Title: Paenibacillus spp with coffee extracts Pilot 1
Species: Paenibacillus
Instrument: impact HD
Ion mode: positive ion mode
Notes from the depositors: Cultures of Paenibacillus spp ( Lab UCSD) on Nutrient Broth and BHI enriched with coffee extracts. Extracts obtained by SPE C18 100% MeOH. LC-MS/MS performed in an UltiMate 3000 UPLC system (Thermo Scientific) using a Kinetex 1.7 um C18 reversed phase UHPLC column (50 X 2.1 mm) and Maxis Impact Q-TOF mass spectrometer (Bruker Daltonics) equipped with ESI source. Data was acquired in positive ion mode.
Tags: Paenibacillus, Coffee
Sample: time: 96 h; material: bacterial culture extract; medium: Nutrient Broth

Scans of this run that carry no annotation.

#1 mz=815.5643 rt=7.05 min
strong (>30%): 815.5637
weak (<5%): 175.1077 184.8629 266.8754 268.9827 284.7981 389.2480 690.4755 751.5021 765.8495 766.1898 786.5360 795.5523

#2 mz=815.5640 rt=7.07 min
strong (>30%): 815.5644
weak (<5%): 117.0564 184.8639 690.4783 786.0457 797.3006 811.8087 812.0609

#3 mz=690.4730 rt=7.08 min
strong (>30%): 690.4717
medium (5-30%): 687.4448
weak (<5%): 104.9558 157.0935 184.8629 186.9704 228.9632 268.9804 346.7748 629.7394 668.1007 686.4383 687.7795 688.4495

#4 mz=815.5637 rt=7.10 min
strong (>30%): 815.5645
weak (<5%): 184.8648 751.1642 751.5039 765.5169 765.8413 766.1857 766.5177 785.5366 785.8621 797.0394 811.5464 812.5091 813.5468

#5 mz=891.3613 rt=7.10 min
strong (>30%): 891.3609
medium (5-30%): 415.1358
weak (<5%): 184.8632 186.9706 416.1480 499.2033 815.5640 816.0642 816.5739 855.1001 888.6110 889.1147 889.1835 889.6173

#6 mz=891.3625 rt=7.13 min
strong (>30%): 891.3614
medium (5-30%): 415.1349
weak (<5%): 416.1390 499.1983 800.5331 815.5552 888.1093 888.6135 889.1141 889.6176

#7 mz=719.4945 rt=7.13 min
strong (>30%): 719.4929
medium (5-30%): 716.8087 717.1465
weak (<5%): 184.8633 194.9769 228.9653 266.8716 346.7835 587.5533 663.4523 685.4377 698.4739 717.4781 717.8149

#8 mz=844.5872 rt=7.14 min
strong (>30%): 844.5869
medium (5-30%): 815.5614 816.0667 840.5792 840.8366 841.0788
weak (<5%): 186.0986 685.4456 784.8658 799.8686 815.0603 816.5679 840.3351 841.3344

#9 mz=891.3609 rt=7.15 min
strong (>30%): 891.3606
medium (5-30%): 415.1347
weak (<5%): 416.1345 499.2019 815.5624 854.8479 887.6052 888.6053 889.1161 889.6165

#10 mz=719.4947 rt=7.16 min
strong (>30%): 719.4940
weak (<5%): 104.9572 157.0932 184.8633 228.9659 519.2581 663.4466 685.4232 716.4696 716.8169 717.1459 717.4791 717.6143 717.8160

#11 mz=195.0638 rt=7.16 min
strong (>30%): 138.0355
medium (5-30%): 83.0205 110.0366 123.0088 195.0632

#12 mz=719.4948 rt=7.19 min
strong (>30%): 719.4940
weak (<5%): 157.0956 184.8641 186.9712 228.9635 268.9774 346.7789 459.1974 519.2692 685.4305 716.8111 717.1489 717.4744 717.8251

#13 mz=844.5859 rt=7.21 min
strong (>30%): 844.5844
medium (5-30%): 840.5847 840.8338
weak (<5%): 186.0995 519.2572 685.4396 686.4370 784.8591 785.2031 785.5276 814.5534 841.0818 841.3347 841.5799

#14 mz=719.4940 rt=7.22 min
strong (>30%): 719.4929
weak (<5%): 104.9547 157.0925 184.8626 186.9670 228.9633 266.8751 346.7824 459.1981 663.4315 685.4303 716.8120 717.1456 717.4871

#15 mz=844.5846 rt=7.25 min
strong (>30%): 844.5840
medium (5-30%): 840.8376
weak (<5%): 186.9708 685.4365 784.8472 785.1946 785.5240 796.8041 819.2155 840.3221 840.5829 841.0848 841.3347 841.5762

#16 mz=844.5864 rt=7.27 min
strong (>30%): 844.5859
medium (5-30%): 685.4354 840.5851 840.8363 841.0865
weak (<5%): 184.8627 686.4441 784.8590 785.1906 785.5251 818.8887 819.5520 841.3359 841.5908

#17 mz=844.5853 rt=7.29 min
strong (>30%): 844.5871
medium (5-30%): 685.4413 785.1981 840.5839 840.8403 841.0917
weak (<5%): 750.0206 784.8604 818.8818 819.2161 819.5507 840.3321 841.3398 841.5846

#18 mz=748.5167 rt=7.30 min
strong (>30%): 748.5161
weak (<5%): 115.0439 184.8643 186.9720 228.9637 254.9637 366.8091 519.2581 587.5494 685.4362 687.4594 687.7869 746.1903 746.5079

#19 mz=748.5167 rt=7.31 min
strong (>30%): 748.5160
weak (<5%): 88.0733 172.9541 186.9695 254.9677 268.9858 519.2571 587.5448 588.5413 685.4368 721.8178 722.4870 746.1586 746.5126

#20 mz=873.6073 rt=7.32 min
strong (>30%): 873.6066
weak (<5%): 268.9843 749.0159 819.2142 819.5544 840.3339 840.5851 840.8400 844.5860 845.0883 854.8458 855.0872 855.3406 869.8656

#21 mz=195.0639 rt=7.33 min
strong (>30%): 110.0357 138.0354
medium (5-30%): 83.0207 109.0055 123.0100 139.0433 195.0637
weak (<5%): 111.0205

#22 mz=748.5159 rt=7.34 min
strong (>30%): 748.5162
medium (5-30%): 685.4354
weak (<5%): 88.0731 157.0928 184.8616 186.9737 228.9634 268.9839 519.2582 520.2596 587.5450 686.4481 687.4622 746.1635

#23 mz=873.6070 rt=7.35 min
strong (>30%): 873.6074
weak (<5%): 254.9633 268.9795 748.5186 818.8828 819.2106 840.0768 840.3367 840.8293 854.6037 854.8494 855.1025 869.6039 869.8549

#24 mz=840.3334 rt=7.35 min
strong (>30%): 748.5109 749.0209 838.5706 840.3347
medium (5-30%): 228.9612 686.4509 749.5164 784.8524 796.7998 819.5455 836.5636 837.0704 837.5735 838.2292

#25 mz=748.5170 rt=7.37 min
strong (>30%): 748.5158
medium (5-30%): 519.2599 685.4373
weak (<5%): 184.8615 186.9703 228.9639 254.9646 268.9802 520.2597 587.5497 686.4448 745.8260 746.1596 746.5048

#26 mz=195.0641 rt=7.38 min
strong (>30%): 138.0356
medium (5-30%): 109.0061 110.0364 123.0077 195.0640
weak (<5%): 83.0277 139.0381 154.0468

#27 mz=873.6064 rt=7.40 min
strong (>30%): 873.6071
weak (<5%): 447.2864 819.2234 840.0803 840.3322 840.5856 840.8356 841.0966 854.8447 855.0981 855.3409 869.6025 869.8649 870.1036

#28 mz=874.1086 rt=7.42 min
strong (>30%): 874.1083
medium (5-30%): 855.0985 872.5919
weak (<5%): 790.2084 840.0776 840.3300 840.5850 840.8378 841.0896 853.5673 854.8380 855.3287 870.3693 872.2527

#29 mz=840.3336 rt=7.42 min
strong (>30%): 838.5682 840.3319
medium (5-30%): 186.9724 687.4440 757.5162 789.5328 789.8641 796.7957 797.0637 837.0701 838.2285
weak (<5%): 587.5432 686.4424 837.5827

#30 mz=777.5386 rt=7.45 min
strong (>30%): 777.5378
medium (5-30%): 774.8655 775.1893 775.5229
weak (<5%): 104.9584 116.1090 186.9715 228.9679 268.9802 587.5527 721.4800 721.8041 755.5065 775.8531

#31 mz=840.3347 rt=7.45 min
strong (>30%): 838.2288 838.5677 840.3334
medium (5-30%): 473.9787 513.0030 687.4575 789.5372 789.8636 790.5458 796.8000 797.5502 837.0753
weak (<5%): 268.9859 755.8411

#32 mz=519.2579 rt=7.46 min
strong (>30%): 519.2586
medium (5-30%): 104.9560 123.0847 184.8655 186.9718 444.3771 517.4703
weak (<5%): 90.9395 172.9581 175.0066 176.0388 266.8757 446.3946 447.3922

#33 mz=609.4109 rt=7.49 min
strong (>30%): 609.4132
medium (5-30%): 104.9556 184.8658 228.9620
weak (<5%): 166.9787 186.9688 209.9219 254.9631 268.9796 299.2863 327.3279 366.8121 565.5688 606.4451

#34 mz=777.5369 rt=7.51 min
strong (>30%): 777.5383
medium (5-30%): 774.8578 775.1884 775.5286 775.8636
weak (<5%): 116.1080 186.9740 228.9628 254.9657 268.9806 432.9563 587.5475 743.9064 756.1760

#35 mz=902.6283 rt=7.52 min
strong (>30%): 902.6298
medium (5-30%): 840.3320
weak (<5%): 228.9631 268.9824 823.9086 838.5541 840.0693 840.5877 840.8317 843.2290 854.5911 855.0931 855.3387 899.1277

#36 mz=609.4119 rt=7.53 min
strong (>30%): 609.4110
medium (5-30%): 186.9711
weak (<5%): 104.9553 172.9520 175.1077 176.0446 184.8652 228.9662 282.2644 284.8022 299.2935 327.3269 535.3764 607.4891

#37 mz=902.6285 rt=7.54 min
strong (>30%): 902.6292
weak (<5%): 186.9714 254.9622 268.9852 838.8973 840.3295 840.5785 843.5732 854.8498 855.0802 855.3511 855.6058 869.6040 872.5986

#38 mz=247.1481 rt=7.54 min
strong (>30%): 124.0540
medium (5-30%): 65.9918 107.0236 148.0576 165.0870 184.8613
weak (<5%): 125.0560 166.9822

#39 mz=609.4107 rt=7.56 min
strong (>30%): 609.4096
medium (5-30%): 104.9570 186.9738 228.9605
weak (<5%): 64.9327 162.9668 176.0399 184.8642 254.9615 266.8752 268.9760 282.2636 284.7982 563.3785

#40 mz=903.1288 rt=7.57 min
strong (>30%): 903.1303
weak (<5%): 806.5664 840.3305 840.5817 841.0942 842.8884 843.2422 854.6007 854.8391 855.0820 855.5992 857.5718 858.2438 901.6216

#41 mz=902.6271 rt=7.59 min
strong (>30%): 902.6276
medium (5-30%): 840.3278 840.8394 855.0999
weak (<5%): 240.9467 840.5803 842.8917 843.2430 843.5659 854.5991 854.8473 855.3533 855.5954 865.5888

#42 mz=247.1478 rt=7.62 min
strong (>30%): 124.0534 148.0587
medium (5-30%): 107.0241 125.0587 165.0847 184.8619
weak (<5%): 83.0193

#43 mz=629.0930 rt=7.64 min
strong (>30%): 629.0915
medium (5-30%): 104.9562 172.9531 186.9719 228.9615 609.7452
weak (<5%): 175.0121 214.9480 266.8751 377.1469 609.4150 610.0704 627.4858 627.5360

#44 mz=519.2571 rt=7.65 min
strong (>30%): 519.2562
medium (5-30%): 104.9563 123.0839 172.9522 184.8648 186.9702 444.3755 446.3881 517.3644 517.4648
weak (<5%): 124.0875 175.0075 176.0389 447.3982

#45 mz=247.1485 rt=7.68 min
strong (>30%): 124.0538 148.0565
medium (5-30%): 83.0212 107.0252 165.0854 184.8630
weak (<5%): 149.0552

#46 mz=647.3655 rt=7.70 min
strong (>30%): 647.3654
weak (<5%): 104.9564 172.9530 176.0408 184.8637 186.9704 254.9668 266.8752 268.9814 628.7621 629.0864 644.0999 644.4531 644.7648

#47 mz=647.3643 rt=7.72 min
strong (>30%): 647.3643
weak (<5%): 104.9552 166.9757 176.0414 184.8648 186.9708 268.9907 323.1436 608.4208 609.4214 628.7572 629.0894 629.4279 644.4254

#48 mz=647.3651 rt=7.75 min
strong (>30%): 647.3646
medium (5-30%): 608.4264
weak (<5%): 166.9823 172.9512 184.8632 186.9699 187.9733 228.9609 266.8752 609.4233 628.7516 629.0864 629.4212 643.7684

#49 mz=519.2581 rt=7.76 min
strong (>30%): 519.2566
medium (5-30%): 104.9557 123.0830 176.0412 186.9721 444.3793 446.3979 447.3984 517.4667
weak (<5%): 184.8642 254.9624 378.3265 445.3799 517.3757

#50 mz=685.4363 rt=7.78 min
strong (>30%): 685.4356
weak (<5%): 186.9697 254.9640 268.9788 519.2554 520.2655 628.7526 629.0915 647.3631 648.3755

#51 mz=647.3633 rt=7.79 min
strong (>30%): 647.3643
medium (5-30%): 104.9571 172.9560 184.8634 186.9708 608.4235 609.4263 628.7551
weak (<5%): 132.9531 166.9849 176.0378 629.0933 645.4584 645.5557

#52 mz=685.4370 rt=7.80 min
strong (>30%): 685.4370
weak (<5%): 172.9516 184.8630 186.9715 519.2502 520.2587 647.3641 648.3672 682.4658

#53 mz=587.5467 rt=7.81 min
strong (>30%): 587.5469
medium (5-30%): 104.9576 186.9706 519.2560 520.2632
weak (<5%): 172.9528 176.0390 184.8647 254.9639 268.9778 474.3051 521.2597 585.4464 585.5355

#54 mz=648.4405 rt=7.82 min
strong (>30%): 608.4178 648.4400
medium (5-30%): 104.9562 186.9702 268.9832 609.4203 610.4237 628.7583 629.0974 645.5545 646.5573
weak (<5%): 176.0408 266.8768 585.5283

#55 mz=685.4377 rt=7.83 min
strong (>30%): 685.4365
weak (<5%): 104.9559 186.9705 268.9826 519.2559 520.2603 608.4200 629.0931 647.3585

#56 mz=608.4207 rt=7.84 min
strong (>30%): 608.4202
medium (5-30%): 186.9713
weak (<5%): 104.9551 172.9550 176.0407 184.8612 196.9718 214.9485 228.9646 268.9814 605.4223

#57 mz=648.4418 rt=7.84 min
strong (>30%): 608.4187 648.4408
medium (5-30%): 186.9697 268.9802 609.4257 610.4265 645.5555
weak (<5%): 117.0537 172.9523 176.0396 184.8654 228.9636 254.9620 628.7532

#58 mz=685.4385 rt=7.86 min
strong (>30%): 685.4379
weak (<5%): 104.9561 186.9699 268.9800 519.2565 520.2643 647.3672 682.1242 683.3457

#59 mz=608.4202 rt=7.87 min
strong (>30%): 608.4216
medium (5-30%): 104.9572 186.9708
weak (<5%): 172.9530 176.0411 184.8678 214.9473 228.9626 327.3221

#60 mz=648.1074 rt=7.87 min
strong (>30%): 608.4213 648.1077
medium (5-30%): 186.9703 254.9617 609.4287 645.5507 646.5601
weak (<5%): 80.9908 104.9566 132.9551 172.9543 197.9765 268.9822 585.5391

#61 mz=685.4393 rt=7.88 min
strong (>30%): 685.4396
weak (<5%): 104.9567 186.9724 254.9644 268.9801 519.2570 520.2640 647.3658

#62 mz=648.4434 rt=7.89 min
strong (>30%): 648.4430
medium (5-30%): 608.4234 609.4241 645.5522
weak (<5%): 104.9578 172.9584 186.9715 214.9440 254.9675 266.8748 268.9828 585.5311 610.4271 646.5603

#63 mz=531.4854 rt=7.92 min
strong (>30%): 531.4828
medium (5-30%): 104.9559 184.8657 186.9695 301.1983 392.3448 458.3951 459.3970
weak (<5%): 64.9337 123.0079 123.0841 228.9615 268.9839 460.4151

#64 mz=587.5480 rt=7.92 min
strong (>30%): 587.5482
medium (5-30%): 104.9558 186.9703 519.2602 585.4446
weak (<5%): 166.9817 172.9547 176.0380 184.8645 254.9657 268.9828 520.2606 584.4941 585.5204

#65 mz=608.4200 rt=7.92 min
strong (>30%): 608.4229
medium (5-30%): 104.9571 176.0427 184.8634 186.9689 268.9788 586.5422
weak (<5%): 156.9563 172.9528 205.0233 214.9462 228.9686 235.9667 282.2659

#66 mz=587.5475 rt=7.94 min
strong (>30%): 587.5470
medium (5-30%): 104.9561 172.9531 186.9711 519.2565 585.4484
weak (<5%): 158.9369 176.0435 184.8617 240.9461 520.2647 584.3845 585.5249

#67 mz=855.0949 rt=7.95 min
strong (>30%): 840.0817 840.3334 840.5807 840.8306 851.3425 855.0916
medium (5-30%): 186.9698 228.9612 268.9820 798.8884 799.2105 811.5604 841.0869 851.5913

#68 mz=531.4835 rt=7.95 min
strong (>30%): 531.4816
medium (5-30%): 104.9564 123.0835 186.9713 458.3942 459.4003 460.4066
weak (<5%): 166.9802 184.8604 205.0218 268.9819 364.9974 392.3452 393.3443

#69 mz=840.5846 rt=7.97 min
strong (>30%): 840.5852
medium (5-30%): 473.9789 686.4383 797.0507 813.8882 814.2211
weak (<5%): 493.3287 571.0409 641.4399 687.4509 728.5009 758.5214 779.8652 797.5463

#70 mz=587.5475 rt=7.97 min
strong (>30%): 587.5477
medium (5-30%): 104.9572 186.9696 519.2583 520.2611 585.4482
weak (<5%): 172.9552 175.0075 176.0385 184.8630 254.9664 584.4940 585.3082 585.5279

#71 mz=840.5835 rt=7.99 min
strong (>30%): 840.5836
medium (5-30%): 240.9495 268.9801 435.2732 641.4337 686.4382 687.4552 786.5472 796.5411 813.8967 826.0704 837.5676 838.5538
weak (<5%): 513.0023

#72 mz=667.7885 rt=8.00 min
strong (>30%): 519.2552 667.7869
medium (5-30%): 104.9559 172.9532 186.9702 254.9674 268.9812 520.2641 585.4595 648.1094 648.4403 665.3555
weak (<5%): 175.0067 648.7695

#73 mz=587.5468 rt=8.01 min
strong (>30%): 587.5468
medium (5-30%): 104.9560 186.9700 519.2574 585.4500
weak (<5%): 172.9544 176.0400 184.8627 254.9680 268.9829 520.2632 521.2700 584.5036 585.5325

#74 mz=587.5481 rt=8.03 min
strong (>30%): 587.5470
medium (5-30%): 104.9554 186.9699 519.2588 520.2629 585.4512
weak (<5%): 123.0813 172.9524 176.0395 184.8628 197.0554 584.3820 584.4918 585.5373

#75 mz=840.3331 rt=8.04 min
strong (>30%): 840.3333
medium (5-30%): 473.9741 686.4371 797.0534 813.8868
weak (<5%): 186.9706 268.9822 415.9341 513.0015 532.3500 685.4372 687.4514 813.5469 838.5716

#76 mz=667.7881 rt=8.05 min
strong (>30%): 667.7872
medium (5-30%): 104.9572 172.9528 186.9715 254.9647 268.9820 519.2579 520.2594 648.1099
weak (<5%): 176.0389 228.9612 409.2563 585.4554 665.3580

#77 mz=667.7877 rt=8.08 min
strong (>30%): 667.7874
medium (5-30%): 104.9552 186.9706 519.2591 520.2657
weak (<5%): 176.0387 215.1230 254.9682 268.9833 585.4504 587.5392 648.1014 665.3506 665.5385

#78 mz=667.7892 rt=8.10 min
strong (>30%): 667.7886
medium (5-30%): 186.9698 519.2571 585.4468
weak (<5%): 104.9567 172.9510 176.0404 184.8642 254.9646 268.9833 389.2447 520.2663 612.4020 665.3604

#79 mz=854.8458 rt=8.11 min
strong (>30%): 840.0803 840.3309 840.5862 840.8305 851.5938 854.8430
medium (5-30%): 254.9602 687.4307 811.3148 811.5602 841.0906 841.3301 851.0853 851.3322

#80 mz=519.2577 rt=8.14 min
strong (>30%): 519.2568
medium (5-30%): 104.9561 123.0832 184.8636 444.3788 446.3932 517.4691
weak (<5%): 81.0273 172.9526 176.0375 186.9699 209.9217 218.9839 378.3259

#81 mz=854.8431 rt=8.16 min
strong (>30%): 840.3342 840.5846 854.8404
medium (5-30%): 798.8700 832.9010 833.2292 840.0801 840.8324 841.0852 851.3366 851.5870 852.2466 852.5783 853.2444

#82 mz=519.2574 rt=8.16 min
strong (>30%): 519.2567
medium (5-30%): 104.9558 123.0833 186.9698 444.3739 446.3925 517.4725
weak (<5%): 81.0295 172.9538 175.0073 176.0387 380.3461 447.3981 517.3600

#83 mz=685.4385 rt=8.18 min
strong (>30%): 685.4385
weak (<5%): 519.2586

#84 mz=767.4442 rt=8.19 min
strong (>30%): 685.4379 686.4418
medium (5-30%): 102.0914 687.4414
weak (<5%): 104.9567

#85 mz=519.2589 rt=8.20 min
strong (>30%): 519.2593
medium (5-30%): 104.9553 123.0837 186.9702 444.3820 445.3827 446.3925 517.3665 517.4709
weak (<5%): 175.0063 176.0386 184.8607 378.3251 447.3941

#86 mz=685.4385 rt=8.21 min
strong (>30%): 685.4385

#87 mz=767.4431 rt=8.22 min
strong (>30%): 685.4382 686.4414
medium (5-30%): 102.0914 687.4451

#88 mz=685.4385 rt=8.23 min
strong (>30%): 685.4381

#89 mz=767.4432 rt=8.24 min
strong (>30%): 685.4381 686.4408
medium (5-30%): 102.0914 687.4472

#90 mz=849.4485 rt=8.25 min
strong (>30%): 685.4384 686.4421
medium (5-30%): 687.4463

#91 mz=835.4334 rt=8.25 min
strong (>30%): 685.4383 686.4405
medium (5-30%): 687.4471
